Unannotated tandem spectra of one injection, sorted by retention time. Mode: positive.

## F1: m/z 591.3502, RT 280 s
mz,intensity
89.0598,24
122.0802,3
133.0861,16
191.7727,3
591.3510,100

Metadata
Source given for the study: environmental samples
Acquired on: Q Exactive
Preparation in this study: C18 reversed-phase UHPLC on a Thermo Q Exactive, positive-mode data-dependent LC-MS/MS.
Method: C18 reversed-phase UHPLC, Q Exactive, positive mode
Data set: EMP 500 Metabolomics
Accession: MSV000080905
